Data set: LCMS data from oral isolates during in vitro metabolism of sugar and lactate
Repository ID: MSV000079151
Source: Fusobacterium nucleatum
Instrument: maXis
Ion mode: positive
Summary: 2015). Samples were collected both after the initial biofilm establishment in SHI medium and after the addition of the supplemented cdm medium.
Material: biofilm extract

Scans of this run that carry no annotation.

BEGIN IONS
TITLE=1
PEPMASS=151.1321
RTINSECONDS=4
91.054 5
95.074 4
107.070 5
120.079 8
121.086 4
122.098 4
122.974 3
132.001 11
133.082 4
134.066 4
134.097 26
134.945 4
135.104 100
136.108 12
139.975 4
148.117 5
149.122 4
151.131 24
END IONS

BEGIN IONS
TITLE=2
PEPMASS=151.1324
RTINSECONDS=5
91.058 4
94.062 3
110.008 3
120.081 6
121.083 7
132.006 6
134.097 33
135.104 100
135.129 3
136.111 12
137.111 3
151.131 23
END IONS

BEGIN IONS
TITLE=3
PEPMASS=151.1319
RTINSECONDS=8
108.075 3
116.927 5
119.072 4
120.080 16
134.096 31
135.104 100
136.107 13
151.128 25
END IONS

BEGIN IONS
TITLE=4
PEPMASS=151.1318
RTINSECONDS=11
105.053 4
110.011 3
120.080 5
134.097 30
135.104 100
136.107 14
151.131 19
END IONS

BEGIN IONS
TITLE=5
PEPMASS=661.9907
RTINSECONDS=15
174.121 11
199.917 14
250.887 10
272.967 12
280.216 7
283.963 9
304.341 7
334.414 11
370.031 12
406.812 9
412.884 12
441.865 8
446.049 7
488.873 7
519.068 9
539.385 9
540.005 8
547.816 10
550.708 10
552.484 10
576.699 8
602.020 18
616.787 7
622.028 8
622.460 7
640.998 11
641.985 10
659.984 100
END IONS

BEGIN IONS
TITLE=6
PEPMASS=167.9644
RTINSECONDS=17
103.053 5
105.963 7
106.067 9
107.006 6
107.072 7
107.961 7
110.976 11
122.070 6
122.955 7
123.067 20
124.012 7
124.074 5
128.949 10
129.064 8
130.072 11
134.060 88
137.043 7
140.023 8
146.959 7
148.935 7
149.954 7
150.083 4
151.952 9
152.070 100
153.075 8
154.074 5
158.994 5
166.046 7
END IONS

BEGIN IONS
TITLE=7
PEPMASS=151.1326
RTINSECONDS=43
91.050 5
103.055 6
107.058 4
108.077 6
110.060 6
111.012 4
112.956 4
115.055 5
119.075 4
120.080 19
124.018 5
132.003 11
134.096 27
135.044 5
135.104 100
136.109 16
146.027 4
146.995 3
149.058 6
151.131 24
END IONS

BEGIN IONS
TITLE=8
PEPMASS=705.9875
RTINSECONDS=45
86.915 14
168.001 8
188.008 13
269.866 9
290.988 8
324.925 10
329.237 17
363.252 7
455.977 12
461.249 7
484.798 11
488.438 13
507.108 13
524.842 8
536.869 8
539.986 9
546.969 7
551.437 15
562.469 11
585.907 10
602.009 7
605.408 11
622.015 8
637.092 7
640.956 8
644.012 100
645.012 20
669.034 15
END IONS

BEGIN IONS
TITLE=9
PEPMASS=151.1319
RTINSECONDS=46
76.083 5
89.039 7
104.005 12
107.072 14
113.049 9
118.041 4
120.078 19
121.087 8
122.096 8
132.004 8
132.929 6
134.096 44
135.042 4
135.105 100
136.106 19
136.926 4
140.145 7
148.110 5
151.130 28
END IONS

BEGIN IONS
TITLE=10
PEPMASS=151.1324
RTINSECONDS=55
71.991 5
100.993 8
103.053 6
104.056 9
107.068 7
110.972 5
118.967 4
120.082 21
128.985 6
132.001 13
134.097 23
135.105 100
136.106 15
136.182 4
137.108 7
139.888 7
151.131 14
END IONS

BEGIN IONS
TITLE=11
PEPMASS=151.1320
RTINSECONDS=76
91.058 6
93.061 9
109.081 7
110.010 7
120.088 9
121.086 7
122.060 6
130.968 6
132.002 13
134.095 32
134.841 4
135.103 100
135.128 16
136.109 19
148.023 7
151.132 21
END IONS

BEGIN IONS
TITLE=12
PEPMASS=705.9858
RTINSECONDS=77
218.897 10
288.924 8
305.039 12
320.852 6
324.165 12
338.184 11
398.863 14
424.981 7
443.682 13
452.046 8
455.986 12
534.952 8
564.004 10
582.005 13
602.017 15
603.035 6
622.025 14
629.031 12
629.995 11
639.964 9
644.007 100
645.023 30
646.017 9
657.987 9
685.975 14
690.014 8
703.995 7
705.985 20
END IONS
